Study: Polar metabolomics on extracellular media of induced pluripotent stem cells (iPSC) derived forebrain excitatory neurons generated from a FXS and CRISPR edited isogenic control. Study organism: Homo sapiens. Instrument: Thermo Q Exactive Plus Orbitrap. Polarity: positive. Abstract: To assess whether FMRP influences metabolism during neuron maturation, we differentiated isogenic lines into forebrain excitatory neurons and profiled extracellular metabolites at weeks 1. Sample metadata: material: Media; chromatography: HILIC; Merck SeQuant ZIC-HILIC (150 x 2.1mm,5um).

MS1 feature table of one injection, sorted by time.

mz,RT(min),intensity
324.217,12.87,4.6e4
157.074,12.87,4.5e4
118.074,12.87,4.0e4
398.264,12.87,3.8e4
140.071,12.87,3.7e4
118.092,12.87,3.7e4
275.175,12.87,3.4e4
241.180,12.87,3.4e4
189.123,12.87,3.3e4
238.180,12.87,3.2e4
137.082,12.87,3.1e4
283.036,12.89,4.2e4
137.107,12.89,3.3e4
211.200,12.89,3.1e4
249.067,12.92,6.9e4
107.049,12.92,3.0e4
220.925,12.92,3.0e4
96.081,12.94,2.7e5
179.154,12.94,7.8e4
235.913,12.94,5.9e4
227.102,12.94,3.4e4
242.175,12.94,2.0e4
104.071,12.96,3.8e5
111.056,12.96,2.3e5
213.123,12.96,2.6e4
102.128,12.99,2.1e5
222.112,12.99,6.3e4
186.944,12.99,4.7e4
138.103,12.99,4.2e4
165.068,12.99,3.1e4
149.071,12.99,3.1e4
143.011,12.99,1.9e4
103.956,13.01,6.9e4
134.071,13.01,4.0e4
171.959,13.01,3.6e4
175.110,13.04,2.4e5
175.108,13.04,1.1e5
105.954,13.04,3.5e4
181.031,13.04,2.5e4
194.137,13.06,3.3e4
160.133,13.06,2.5e4
184.133,13.06,2.5e4
200.201,13.06,2.1e4
137.082,13.08,2.9e4
160.116,13.08,2.8e4
163.098,13.08,2.8e4
70.066,13.11,3.4e5
300.645,13.11,4.8e4
83.050,13.11,3.4e4
200.165,13.11,2.4e4
177.126,13.13,7.5e4
252.144,13.13,3.5e4
286.238,13.13,2.9e4
236.164,13.13,2.9e4
203.184,13.13,2.9e4
174.112,13.13,2.5e4
140.997,13.13,2.4e4
175.098,13.16,1.0e5
175.139,13.16,6.6e4
317.047,13.16,5.1e4
235.048,13.16,4.0e4
138.055,13.16,4.0e4
291.640,13.16,3.8e4
187.108,13.16,3.5e4
147.065,13.16,3.0e4
149.082,13.16,2.8e4
175.143,13.18,1.3e5
180.074,13.18,6.0e4
259.075,13.18,5.9e4
392.227,13.18,4.9e4
188.129,13.18,4.3e4
118.099,13.18,2.9e4
387.210,13.20,2.9e5
238.115,13.20,2.0e5
254.092,13.20,1.9e5
157.108,13.20,1.6e5
114.103,13.20,8.2e4
371.200,13.20,5.3e4
118.069,13.20,3.5e4
371.212,13.23,3.7e5
349.231,13.23,3.3e5
74.061,13.23,2.4e5
179.090,13.23,1.8e5
237.081,13.23,9.8e4
292.198,13.23,9.8e4
393.194,13.23,9.7e4
317.060,13.23,8.1e4
368.196,13.23,7.7e4
280.162,13.23,5.3e4
408.189,13.23,5.1e4
339.041,13.23,3.1e4
81.070,13.23,2.8e4
277.073,13.25,5.6e4
415.176,13.25,5.0e4
213.075,13.25,4.9e4
340.267,13.25,3.4e4
130.086,13.28,5.2e5
180.136,13.28,9.2e4
131.129,13.28,7.2e4
393.182,13.28,6.0e4
247.176,13.28,4.8e4
409.159,13.28,4.5e4
240.113,13.28,4.0e4
165.068,13.28,3.8e4
387.177,13.28,3.2e4
219.083,13.30,5.1e5
70.066,13.30,4.2e5
175.131,13.30,1.2e5
276.074,13.30,9.0e4
388.202,13.30,8.4e4
175.092,13.30,8.2e4
175.194,13.30,7.4e4
175.086,13.30,4.6e4
175.151,13.30,4.4e4
154.098,13.30,3.7e4
170.081,13.30,3.4e4
146.983,13.30,3.1e4
275.040,13.32,4.7e4
184.133,13.32,3.7e4
295.078,13.32,3.5e4
209.129,13.32,3.3e4
333.024,13.32,3.2e4
123.092,13.32,3.2e4
235.057,13.32,3.0e4
200.201,13.32,2.4e4
241.065,13.35,5.6e4
253.058,13.35,3.8e4
160.097,13.35,3.6e4
171.109,13.35,3.2e4
156.074,13.35,2.1e4
110.072,13.37,3.3e5
145.986,13.37,1.1e5
175.143,13.37,7.7e4
128.144,13.37,3.8e4
140.069,13.37,3.4e4
156.081,13.37,3.2e4
167.093,13.37,3.0e4
135.077,13.37,2.7e4
175.102,13.40,5.6e4
130.162,13.40,2.9e4
238.180,13.40,2.4e4
148.087,13.40,2.2e4
106.052,13.42,3.0e4
229.166,13.44,1.1e5
195.138,13.44,2.1e4
113.060,13.47,2.8e4
115.050,13.49,3.5e4
106.052,13.49,2.3e4
70.066,13.52,3.4e5
164.107,13.52,3.3e4
283.165,13.52,2.6e4
130.050,13.52,2.6e4
105.954,13.52,2.5e4
107.050,13.52,2.2e4
119.090,13.54,5.0e5
314.269,13.54,1.9e4
97.085,13.54,1.9e4
159.100,13.57,3.0e4
137.107,13.57,2.3e4
178.058,13.57,2.3e4
160.133,13.59,2.8e4
155.107,13.59,1.9e4
118.082,13.61,7.7e4
113.091,13.61,5.8e4
145.108,13.61,5.3e4
140.069,13.61,3.3e4
118.099,13.61,3.2e4
234.918,13.61,2.9e4
174.087,13.61,2.8e4
121.076,13.64,3.6e4
138.103,13.64,2.7e4
198.001,13.64,2.2e4
169.097,13.66,3.0e4
179.118,13.66,2.7e4
286.237,13.66,2.6e4
186.149,13.66,2.3e4
212.986,13.66,2.3e4
291.068,13.66,2.2e4
212.105,13.69,4.5e4
115.055,13.69,2.4e4
83.050,13.69,1.8e4
201.973,13.71,5.6e4
118.074,13.71,3.0e4
148.087,13.73,2.5e4
183.113,13.73,2.3e4
199.170,13.73,1.9e4
203.107,13.73,1.7e4
110.072,13.76,3.4e5
186.912,13.76,3.8e4
134.081,13.76,2.5e4
195.138,13.76,2.5e4
251.201,13.76,2.2e4
158.137,13.76,2.0e4
238.898,13.78,3.4e4
180.138,13.78,2.3e4
187.108,13.78,2.0e4
201.123,13.78,1.9e4
297.960,13.78,1.5e4
104.071,13.81,3.4e5
220.925,13.81,3.8e4
198.906,13.81,3.0e4
227.102,13.81,2.8e4
191.103,13.81,2.4e4
290.269,13.81,2.3e4
181.134,13.81,1.8e4
87.045,13.83,2.6e4
234.149,13.83,2.5e4
123.081,13.83,2.1e4
143.011,13.86,2.0e4
228.196,13.86,2.0e4
106.052,13.86,2.0e4
165.071,13.86,1.7e4
95.061,13.88,4.5e5
283.165,13.88,2.8e4
373.321,13.88,2.8e4
215.094,13.88,2.7e4
184.133,13.88,2.5e4
103.055,13.90,3.7e4
77.071,13.90,3.1e4
211.952,13.90,2.6e4
162.076,13.90,2.5e4
127.087,13.93,2.1e5
263.146,13.93,3.2e4
83.050,13.93,2.1e4
212.105,13.95,4.2e4
285.200,13.95,2.2e4
85.051,13.95,2.1e4
156.150,13.98,2.1e4
183.169,13.98,2.0e4
186.149,13.98,2.0e4
229.236,13.98,2.0e4
83.061,14.00,2.7e5
118.082,14.00,7.7e4
222.921,14.00,3.6e4
326.280,14.00,2.5e4
158.137,14.00,2.2e4
216.123,14.00,2.1e4
196.133,14.02,2.5e4
100.114,14.02,1.7e4
252.144,14.05,3.2e4
170.925,14.05,2.6e4
104.071,14.07,3.3e5
238.144,14.07,2.4e4
118.094,14.07,1.9e4
232.169,14.10,2.1e4
131.090,14.10,1.9e4
156.074,14.10,1.8e4
70.066,14.12,3.3e5
137.107,14.12,3.0e4
235.180,14.12,2.5e4
127.098,14.15,4.8e5
74.103,14.15,5.6e4
203.107,14.15,2.9e4
118.099,14.15,2.8e4
181.097,14.15,2.4e4
138.103,14.15,2.3e4
179.118,14.15,2.1e4
134.081,14.17,2.1e4
129.070,14.19,2.3e4
74.118,14.22,2.8e4
130.032,14.22,2.2e4
97.085,14.22,1.9e4
135.077,14.24,2.9e4
174.087,14.24,2.8e4
190.134,14.24,2.4e4
211.952,14.24,2.4e4
155.107,14.24,2.1e4
119.049,14.24,2.0e4
146.092,14.27,3.3e4
203.184,14.27,2.9e4
154.948,14.27,2.4e4
187.108,14.27,2.0e4
165.071,14.27,1.7e4
185.128,14.29,3.1e4
182.118,14.29,2.3e4
146.060,14.29,2.1e4
316.188,14.29,2.0e4
175.144,14.29,1.6e4
112.087,14.31,5.1e5
104.071,14.31,3.1e5
168.946,14.31,2.6e4
106.051,14.31,2.2e4
180.138,14.31,1.9e4
127.098,14.34,4.4e5
212.033,14.34,3.0e4
291.068,14.34,1.9e4
111.056,14.36,2.4e5
203.956,14.36,3.5e4
200.201,14.36,2.2e4
172.146,14.39,2.8e4
87.045,14.39,2.7e4
174.113,14.39,2.6e4
257.930,14.39,2.4e4
164.120,14.39,1.8e4
137.082,14.41,3.1e4
84.056,14.41,2.8e4
129.074,14.41,2.8e4
181.097,14.41,2.0e4
335.196,14.41,1.9e4
178.086,14.41,1.9e4
183.102,14.41,1.7e4
123.081,14.44,2.6e4
167.082,14.44,2.0e4
156.074,14.44,1.8e4
405.200,14.44,1.6e4
118.083,14.46,7.7e4
220.040,14.46,2.3e4
104.071,14.48,3.2e5
212.087,14.48,4.2e4
238.144,14.51,2.6e4
120.056,14.51,2.5e4
188.107,14.51,2.0e4
275.175,14.51,1.8e4
107.061,14.53,4.0e4
211.200,14.53,2.5e4
297.960,14.53,2.1e4
146.154,14.53,1.9e4
166.098,14.56,2.7e4
212.986,14.56,2.7e4
304.937,14.56,2.2e4
195.113,14.56,2.0e4
143.011,14.56,2.0e4
150.128,14.56,1.7e4
259.169,14.56,1.6e4
112.087,14.58,4.4e5
110.072,14.58,2.7e5
296.926,14.58,2.7e4
194.940,14.58,2.4e4
118.069,14.58,2.1e4
170.093,14.58,2.0e4
165.102,14.61,3.9e4
180.138,14.61,2.4e4
118.099,14.61,2.1e4
122.060,14.61,2.0e4
251.070,14.63,2.8e4
167.093,14.63,2.3e4
179.118,14.63,2.2e4
200.165,14.65,2.3e4
138.103,14.65,2.1e4
179.990,14.65,1.9e4
166.975,14.68,1.9e4
165.071,14.68,1.8e4
291.640,14.70,4.1e4
200.201,14.70,3.2e4
291.069,14.70,2.6e4
83.050,14.70,2.4e4
238.943,14.70,2.2e4
259.891,14.73,2.6e4
129.070,14.73,2.1e4
203.107,14.73,2.1e4
85.051,14.75,2.7e4
188.107,14.75,2.2e4
195.138,14.75,1.9e4
318.129,14.75,1.8e4
198.124,14.75,1.6e4
149.071,14.77,3.3e4
126.103,14.77,2.1e4
684.201,14.77,2.0e4
112.059,14.77,1.9e4
120.092,14.80,2.9e4
107.049,14.80,2.8e4
89.073,14.80,1.9e4
290.269,14.80,1.7e4
212.105,14.82,4.5e4
148.087,14.82,2.4e4
181.122,14.82,2.1e4
110.097,14.82,2.0e4
134.081,14.82,1.9e4
79.022,14.82,1.9e4
300.645,14.85,3.8e4
219.983,14.85,3.2e4
88.079,14.85,2.7e4
97.085,14.85,2.0e4
235.080,14.85,1.8e4
211.952,14.87,2.6e4
209.129,14.87,2.5e4
140.069,14.87,2.1e4
192.175,14.87,1.9e4
128.090,14.90,1.8e4
182.081,14.90,1.7e4
106.052,14.92,2.2e4
240.170,14.92,1.7e4
124.041,14.94,1.2e5
130.050,14.94,2.7e4
146.060,14.94,2.3e4
224.881,14.94,2.0e4
251.201,14.94,2.0e4
118.074,14.94,2.0e4
153.091,14.97,2.7e4
113.060,14.97,2.3e4
278.202,14.97,2.2e4
104.071,14.99,3.2e5
118.099,14.99,2.9e4
140.986,14.99,2.4e4
220.170,14.99,2.3e4
118.093,14.99,2.2e4
129.074,14.99,2.1e4
159.100,15.02,2.3e4
195.113,15.02,2.2e4
183.113,15.02,2.2e4
